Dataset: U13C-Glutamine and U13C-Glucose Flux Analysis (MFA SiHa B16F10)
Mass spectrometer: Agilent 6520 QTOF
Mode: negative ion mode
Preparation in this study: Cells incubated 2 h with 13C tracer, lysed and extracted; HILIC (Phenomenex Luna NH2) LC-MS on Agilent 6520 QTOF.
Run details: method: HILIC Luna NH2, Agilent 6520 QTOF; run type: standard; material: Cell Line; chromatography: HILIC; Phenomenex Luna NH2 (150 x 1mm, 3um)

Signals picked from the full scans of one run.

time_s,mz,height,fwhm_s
1743,292.985,9.6e2,10
1744,518.255,1.7e3,11
1744,957.984,1.4e3,30
1744,534.251,1.3e3,19
1744,876.950,1.2e3,10
1744,329.009,1.1e3,6
1745,323.195,1.7e3,13
1745,555.215,1.6e3,14
1746,572.967,1.6e3,9
1746,472.976,1.4e3,17
1746,1090.955,9.8e2,11
1746,308.201,9.6e2,16
1747,705.997,1.2e3,19
1748,483.302,1.7e3,43
1748,987.963,1.6e3,9
1748,275.173,1.4e3,20
1748,1040.048,9.7e2,12
1749,999.931,1.7e3,101
1749,329.005,1.5e3,10
1749,430.976,1.0e3,14
1750,277.152,1.4e3,13
1750,454.278,9.7e2,10
1751,540.984,1.5e3,21
1752,483.298,1.5e3,8
1753,395.253,2.4e3,24
1753,480.306,1.9e3,12
1753,494.970,1.1e3,17
1754,831.960,1.4e3,39
1754,381.238,9.8e2,8
1755,275.168,2.0e3,12
1755,407.284,1.5e3,17
1755,322.980,1.4e3,8
1755,472.304,1.3e3,24
1755,289.061,9.8e2,18
1756,194.992,2.0e3,17
1756,154.949,1.6e3,41
1756,522.968,1.6e3,7
1756,269.252,1.0e3,19
1757,329.011,1.4e3,9
1757,367.242,1.3e3,17
1758,876.955,2.2e3,7
1758,485.137,2.0e3,16
1758,118.994,1.1e3,28
1759,1001.927,1.5e3,20
1759,407.278,1.4e3,14
1760,490.982,2.3e3,37
1760,327.187,2.0e3,11
1760,299.155,1.5e3,15
1760,999.943,1.2e3,14
1760,210.934,1.1e3,21
1761,896.965,2.2e3,30
1762,183.015,2.0e3,20
1762,395.263,1.9e3,9
1762,880.957,1.2e3,14
1763,471.122,1.9e3,15
1766,996.019,1.8e3,93
1768,341.191,2.3e3,8
1768,866.016,1.3e3,41
1768,367.248,1.1e3,9
1768,483.301,1.1e3,17
1769,176.047,1.1e3,35
1770,327.181,1.9e3,10
1770,876.955,1.8e3,13
1770,498.323,1.3e3,8
1770,329.011,1.1e3,8
1770,1040.047,9.4e2,9
1771,309.155,1.4e3,11
1771,439.117,1.3e3,11
1771,289.059,1.2e3,11
1772,253.094,1.6e3,8
1772,309.167,1.2e3,9
1774,192.991,1.6e3,18
1774,258.922,1.2e3,13
1774,345.091,9.5e2,13
1775,465.307,2.5e3,33
1775,207.070,1.9e3,13
1775,380.978,1.7e3,13
1775,976.947,1.2e3,11
1776,286.914,1.9e3,27
1776,999.925,1.5e3,13
1776,957.967,1.5e3,13
1776,1001.925,1.4e3,17
1776,274.055,1.3e3,13
1776,295.157,1.1e3,8
1776,806.989,1.1e3,13
1779,336.900,2.0e3,13
1779,330.979,1.6e3,10
1779,394.976,1.2e3,10
1783,231.069,2.2e3,30
1783,145.044,2.0e3,28
1783,417.355,1.3e3,10
1783,495.148,1.2e3,7
1783,439.275,9.5e2,30
1784,381.114,1.9e3,30
1784,139.054,1.0e3,4
1785,441.135,1.8e3,7
1785,480.471,1.8e3,10
1785,473.455,1.7e3,8
1785,407.418,1.4e3,6
1785,289.161,1.1e3,16
